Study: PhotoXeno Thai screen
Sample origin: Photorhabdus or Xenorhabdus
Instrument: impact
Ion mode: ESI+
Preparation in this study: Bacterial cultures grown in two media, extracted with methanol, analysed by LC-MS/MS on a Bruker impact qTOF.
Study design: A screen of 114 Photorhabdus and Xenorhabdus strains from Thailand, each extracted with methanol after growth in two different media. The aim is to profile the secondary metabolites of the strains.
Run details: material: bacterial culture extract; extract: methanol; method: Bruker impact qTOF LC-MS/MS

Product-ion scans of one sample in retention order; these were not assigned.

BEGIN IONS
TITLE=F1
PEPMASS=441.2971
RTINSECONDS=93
441.2982 100
236.0327 39
171.0035 26
158.9647 13
216.1693 8
315.1580 8
245.1246 6
237.0342 6
226.9523 5
218.1328 4
END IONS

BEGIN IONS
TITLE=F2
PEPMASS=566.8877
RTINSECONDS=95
226.9517 100
158.9639 52
156.0025 15
291.9782 13
177.9854 9
362.9242 8
223.9910 8
245.9733 7
294.9366 4
227.9572 4
END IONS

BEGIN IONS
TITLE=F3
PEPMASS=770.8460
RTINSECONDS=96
226.9507 100
430.9135 36
362.9244 23
158.9643 21
291.9785 17
449.9382 14
427.9539 14
585.9104 13
175.0347 13
156.0023 12
END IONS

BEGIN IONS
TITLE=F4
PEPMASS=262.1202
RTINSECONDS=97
120.0808 100
103.0526 80
156.0793 72
183.0919 69
100.0760 41
216.1129 37
262.1239 30
134.0276 26
107.0475 24
105.0687 24
END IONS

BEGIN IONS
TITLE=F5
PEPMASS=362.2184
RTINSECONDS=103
131.0487 100
112.0859 27
292.1654 17
198.0914 16
188.1068 13
274.1537 10
127.0850 10
132.0515 9
110.0582 8
103.0527 6
END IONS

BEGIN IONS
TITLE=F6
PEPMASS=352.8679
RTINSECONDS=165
129.1004 100
291.1315 72
148.0736 56
151.0380 50
256.1189 35
120.0800 35
134.0243 35
253.0651 35
107.0481 33
137.0712 33
END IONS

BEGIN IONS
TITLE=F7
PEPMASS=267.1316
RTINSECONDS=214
107.0478 100
134.0266 41
105.0694 23
97.9679 19
267.1312 19
95.0586 17
120.0797 16
110.0710 16
196.0941 14
136.0738 12
END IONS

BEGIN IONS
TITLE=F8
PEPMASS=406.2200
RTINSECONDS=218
349.6782 100
406.2198 55
350.1792 34
199.1080 21
227.1028 20
323.1971 15
371.2162 14
156.1008 13
134.0267 12
183.1486 10
END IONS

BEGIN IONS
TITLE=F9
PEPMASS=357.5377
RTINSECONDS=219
227.1380 100
128.0695 77
133.0302 77
355.1842 60
321.1451 60
285.1472 57
171.1138 55
128.1050 55
349.7161 50
122.0802 48
END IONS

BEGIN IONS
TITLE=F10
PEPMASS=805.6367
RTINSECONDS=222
188.0916 100
170.0812 45
608.2280 35
152.0698 23
421.1452 18
204.0859 16
138.0545 15
405.1523 15
189.0942 12
168.0654 12
END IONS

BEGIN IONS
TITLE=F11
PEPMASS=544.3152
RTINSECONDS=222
535.8022 100
211.1437 94
185.0923 92
267.1301 84
171.1141 83
169.1339 76
183.1487 74
128.1063 64
143.1161 63
157.0970 59
END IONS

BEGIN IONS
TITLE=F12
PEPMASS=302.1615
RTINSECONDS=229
120.0797 100
129.1011 25
105.0689 18
103.0533 17
121.0827 12
116.0693 8
95.0589 5
130.1041 5
112.0859 5
138.0654 5
END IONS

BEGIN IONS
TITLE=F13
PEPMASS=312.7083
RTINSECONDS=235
256.1664 100
204.1341 70
183.1487 65
129.1014 28
211.1444 21
126.0542 15
98.0587 15
130.0846 12
186.1240 11
183.0336 9
END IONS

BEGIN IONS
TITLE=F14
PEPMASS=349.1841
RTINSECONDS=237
128.1062 100
349.1831 36
132.1008 34
174.1132 12
156.1025 11
129.1072 8
120.0802 5
175.1163 5
128.0686 4
131.0498 4
END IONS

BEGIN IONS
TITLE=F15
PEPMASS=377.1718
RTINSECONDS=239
368.6583 100
369.1590 35
303.1373 16
104.0516 12
281.1433 11
369.6599 10
346.6633 8
326.1451 6
294.1324 6
138.0649 5
END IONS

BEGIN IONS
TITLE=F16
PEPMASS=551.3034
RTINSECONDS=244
543.2941 100
169.0962 83
542.7934 69
520.7955 63
270.1450 62
199.1083 61
129.0998 49
512.2847 45
170.0993 45
521.2999 43
END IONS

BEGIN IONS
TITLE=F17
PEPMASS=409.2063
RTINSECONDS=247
409.2053 100
338.1688 85
339.1712 14
323.1957 14
267.1320 12
129.1026 9
230.1401 9
212.1301 9
105.0692 9
407.1885 7
END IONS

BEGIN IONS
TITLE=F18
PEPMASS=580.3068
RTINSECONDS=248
409.2047 100
264.1252 31
410.2092 26
298.1751 15
227.1402 14
411.1803 14
245.1166 14
385.1252 12
265.1288 12
405.1333 12
END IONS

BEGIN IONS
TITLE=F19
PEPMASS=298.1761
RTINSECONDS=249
256.1446 100
120.0799 66
201.0545 32
129.1013 28
173.0605 25
229.1337 22
107.0480 21
285.1241 20
103.0522 16
239.1174 16
END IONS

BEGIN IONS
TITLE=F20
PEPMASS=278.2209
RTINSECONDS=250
114.0904 100
230.1973 64
120.0799 54
142.0862 53
185.1647 30
213.1620 30
131.0480 8
231.2002 8
100.0738 8
131.1283 8
END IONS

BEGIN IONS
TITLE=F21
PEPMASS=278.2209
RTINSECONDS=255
114.0905 100
230.1973 68
142.0859 54
213.1621 33
185.1646 28
120.0798 11
231.2005 9
131.1283 7
100.0743 7
115.0934 6
END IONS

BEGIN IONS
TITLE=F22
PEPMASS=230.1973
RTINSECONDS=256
101.0212 100
100.0367 85
107.0471 36
120.0805 35
181.0977 30
126.0551 25
105.0701 23
98.0584 21
125.0676 21
163.0519 19
END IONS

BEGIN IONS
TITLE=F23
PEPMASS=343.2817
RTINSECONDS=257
116.0158 100
143.1174 84
129.1005 64
116.0690 63
120.0801 60
204.1343 57
343.2814 43
183.1496 40
98.0578 37
105.0673 34
END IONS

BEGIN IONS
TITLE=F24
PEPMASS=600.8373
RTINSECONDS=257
592.3254 100
592.8271 53
570.3314 41
600.8381 34
227.1389 33
570.8322 26
593.3287 18
298.1760 18
571.3330 7
561.8212 6
END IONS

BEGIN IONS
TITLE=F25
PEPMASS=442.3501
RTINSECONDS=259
230.1383 100
357.1804 80
405.2023 42
212.1286 40
164.1059 27
196.1314 26
96.0429 22
104.0511 18
358.1863 18
224.1297 18
END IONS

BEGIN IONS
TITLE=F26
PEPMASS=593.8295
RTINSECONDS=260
585.3333 100
585.8368 85
185.1641 20
590.3126 19
258.1447 17
405.1335 16
586.3312 16
213.1609 14
563.3167 14
592.2585 14
END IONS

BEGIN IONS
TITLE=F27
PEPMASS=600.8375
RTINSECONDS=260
592.3256 100
592.8270 52
600.8385 44
570.3317 34
227.1388 21
570.8324 18
593.3284 17
298.1762 13
571.3326 7
561.8214 6
END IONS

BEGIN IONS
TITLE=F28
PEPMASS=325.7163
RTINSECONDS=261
129.1014 100
226.1552 98
269.1733 52
169.1335 43
116.0698 32
197.1281 19
244.1655 16
227.1573 15
104.0517 8
130.1048 8
END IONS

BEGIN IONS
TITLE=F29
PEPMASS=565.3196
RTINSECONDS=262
556.8072 100
534.8131 55
557.3090 49
565.3245 35
227.1398 31
557.8073 24
535.3135 24
298.1723 16
387.2436 12
133.0596 12
END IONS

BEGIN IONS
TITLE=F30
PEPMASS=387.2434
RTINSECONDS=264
387.2430 100
286.2057 40
175.0861 12
286.7064 10
221.0923 8
112.0850 6
376.6717 5
134.0260 5
126.1012 5
128.0695 5
END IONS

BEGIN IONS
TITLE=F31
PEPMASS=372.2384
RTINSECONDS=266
372.2375 100
279.1980 35
279.6994 12
188.0708 6
159.0918 6
126.1017 4
230.1648 3
205.0976 3
342.7145 2
256.2099 2
END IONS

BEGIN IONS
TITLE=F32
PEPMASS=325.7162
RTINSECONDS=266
226.1548 100
129.1014 99
269.1729 61
169.1331 39
116.0699 30
104.0516 24
150.0577 17
197.1296 16
244.1654 12
284.0901 11
END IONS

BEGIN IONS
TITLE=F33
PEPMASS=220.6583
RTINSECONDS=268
105.0687 100
104.0511 16
122.0940 12
103.0526 11
130.0656 9
114.0996 9
106.0701 8
171.0365 8
141.0684 7
133.0300 7
END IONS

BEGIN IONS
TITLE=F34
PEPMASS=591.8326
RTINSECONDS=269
583.3209 100
583.8242 60
227.1399 52
561.3278 50
591.8328 46
298.1738 32
561.8312 23
372.2389 22
584.8199 20
562.3301 19
END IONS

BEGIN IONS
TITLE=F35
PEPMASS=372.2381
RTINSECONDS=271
372.2375 100
279.1982 28
279.6994 9
188.0713 8
159.0922 4
104.0515 4
223.1576 3
126.1019 3
225.1709 3
131.0489 2
END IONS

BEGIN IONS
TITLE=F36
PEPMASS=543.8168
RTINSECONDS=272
535.3037 100
535.8054 52
513.3094 37
227.1392 31
543.8167 19
513.8113 19
536.3068 17
298.1763 14
199.1444 6
504.3033 5
END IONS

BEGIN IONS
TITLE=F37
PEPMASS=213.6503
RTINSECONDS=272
211.1438 100
98.0585 40
114.0901 31
168.1015 24
120.0797 21
183.1481 21
138.1252 20
205.0310 16
154.0713 13
155.1508 11
END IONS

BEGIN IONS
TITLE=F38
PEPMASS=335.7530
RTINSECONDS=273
114.0905 100
142.0862 66
185.1646 50
120.0797 35
134.0255 33
104.0510 29
213.1595 27
333.1858 27
335.7525 23
162.0550 23
END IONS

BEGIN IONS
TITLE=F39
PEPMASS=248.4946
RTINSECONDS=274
188.0705 100
130.0644 100
105.0689 78
233.1596 69
159.0916 68
131.0482 60
126.1019 60
170.0602 41
146.0589 41
122.0956 39
END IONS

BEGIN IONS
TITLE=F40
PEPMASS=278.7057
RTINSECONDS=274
120.0798 100
103.0526 22
105.0689 14
121.0835 9
131.0478 7
130.0641 6
123.0430 4
190.0612 4
110.0603 3
END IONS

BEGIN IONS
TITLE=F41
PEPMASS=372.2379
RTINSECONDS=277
372.2376 100
279.1978 33
279.6990 9
363.7245 7
188.0708 7
159.0920 7
173.0415 4
131.0480 4
342.7127 4
225.1707 3
END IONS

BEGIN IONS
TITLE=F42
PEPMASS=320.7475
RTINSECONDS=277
114.0903 100
142.0856 86
315.2504 70
185.1649 34
213.1604 30
202.1668 12
316.2547 10
298.2201 10
114.0542 8
115.0934 8
END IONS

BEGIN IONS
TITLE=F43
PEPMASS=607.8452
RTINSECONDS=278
599.3338 100
599.8340 56
577.3386 44
607.8467 35
577.8387 25
600.3367 24
241.1548 21
312.1915 14
568.8304 10
568.3358 9
END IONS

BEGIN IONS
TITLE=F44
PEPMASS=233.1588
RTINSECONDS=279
217.0862 100
189.0918 53
173.0421 20
159.0912 16
218.0911 13
171.0811 13
112.0855 10
175.0750 10
190.0940 9
188.0707 8
END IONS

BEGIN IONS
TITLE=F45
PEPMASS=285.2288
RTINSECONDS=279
151.0384 100
114.0905 59
142.0855 27
265.1186 16
152.0427 12
100.1111 10
230.1982 7
188.0698 6
213.1633 6
112.0858 6
END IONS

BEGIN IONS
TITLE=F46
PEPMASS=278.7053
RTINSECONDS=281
151.0387 100
126.1016 26
115.0857 13
105.0692 11
256.2127 11
112.0863 10
120.0797 9
130.0634 9
152.0421 8
239.1851 7
END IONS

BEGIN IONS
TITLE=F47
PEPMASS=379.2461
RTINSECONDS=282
379.2453 100
286.2056 31
286.7071 9
188.0705 7
159.0917 6
126.1017 3
230.1648 3
205.0972 3
256.2128 2
112.0858 2
END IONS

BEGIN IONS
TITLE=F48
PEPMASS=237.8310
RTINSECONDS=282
105.0684 100
159.0921 52
122.0952 37
217.0869 23
237.8313 21
132.0799 17
130.0647 15
126.1021 14
158.0837 12
112.0858 12
END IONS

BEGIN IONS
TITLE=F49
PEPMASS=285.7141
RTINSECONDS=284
151.0385 100
285.7134 22
114.0905 14
265.1182 12
152.0413 11
120.0797 11
188.0703 11
130.0642 11
159.0918 10
272.1727 8
END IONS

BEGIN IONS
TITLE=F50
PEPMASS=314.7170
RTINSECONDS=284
114.0901 100
142.0855 86
213.1596 38
188.1756 20
185.1646 18
301.2597 8
196.1332 8
115.0933 7
150.1288 7
143.0887 5
END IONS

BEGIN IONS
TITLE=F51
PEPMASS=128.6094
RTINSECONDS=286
103.0537 100
98.0964 24
127.0514 17
111.0800 16
96.0519 15
116.1054 14
106.9914 11
117.0674 10
121.0208 9
103.1333 7
END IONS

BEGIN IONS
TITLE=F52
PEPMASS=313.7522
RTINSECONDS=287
142.0856 100
114.0902 97
213.1596 48
188.1757 29
185.1647 21
313.7516 13
301.2596 11
196.1333 10
220.1673 8
143.0889 7
END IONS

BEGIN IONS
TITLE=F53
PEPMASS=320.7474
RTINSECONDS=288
114.0903 100
142.0857 69
185.1284 68
298.2124 41
157.1333 32
230.1973 14
213.1691 11
320.7477 9
299.2155 7
115.0932 7
END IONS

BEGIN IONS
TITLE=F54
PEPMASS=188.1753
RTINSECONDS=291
105.0682 100
103.0515 42
144.1111 38
128.9362 30
155.0572 25
128.0623 24
100.9298 22
118.9405 20
115.0541 20
126.1036 14
END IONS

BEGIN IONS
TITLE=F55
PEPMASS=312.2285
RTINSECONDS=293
114.0903 100
142.0855 34
110.0697 29
196.0758 24
171.1497 23
116.0152 21
162.0361 20
134.0259 14
128.0692 13
120.0807 12
END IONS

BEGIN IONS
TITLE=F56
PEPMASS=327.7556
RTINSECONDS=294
171.1491 100
114.0903 82
142.0857 63
312.2278 46
199.1441 34
230.1974 29
213.1673 18
326.2541 15
185.1647 14
172.1518 10
END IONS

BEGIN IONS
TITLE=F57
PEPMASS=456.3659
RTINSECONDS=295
114.0899 100
142.0857 99
343.2820 81
456.3657 68
334.7630 63
326.2437 29
335.2646 29
213.1603 26
185.1660 21
344.2846 20
END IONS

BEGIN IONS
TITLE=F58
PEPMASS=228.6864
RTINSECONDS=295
181.0954 100
196.0079 64
112.0858 59
182.0915 53
105.0322 52
114.0999 50
157.0652 48
129.0705 42
142.0974 40
107.0478 39
END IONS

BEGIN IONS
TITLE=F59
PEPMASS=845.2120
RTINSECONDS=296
348.0704 100
136.0610 89
349.0741 12
540.0369 8
410.0264 5
137.0622 4
845.2139 4
END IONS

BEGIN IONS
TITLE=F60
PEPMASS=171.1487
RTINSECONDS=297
128.0620 100
129.0687 73
155.0605 63
115.0532 54
127.0536 35
145.0646 18
130.0661 16
131.0463 14
117.0672 13
133.0627 11
END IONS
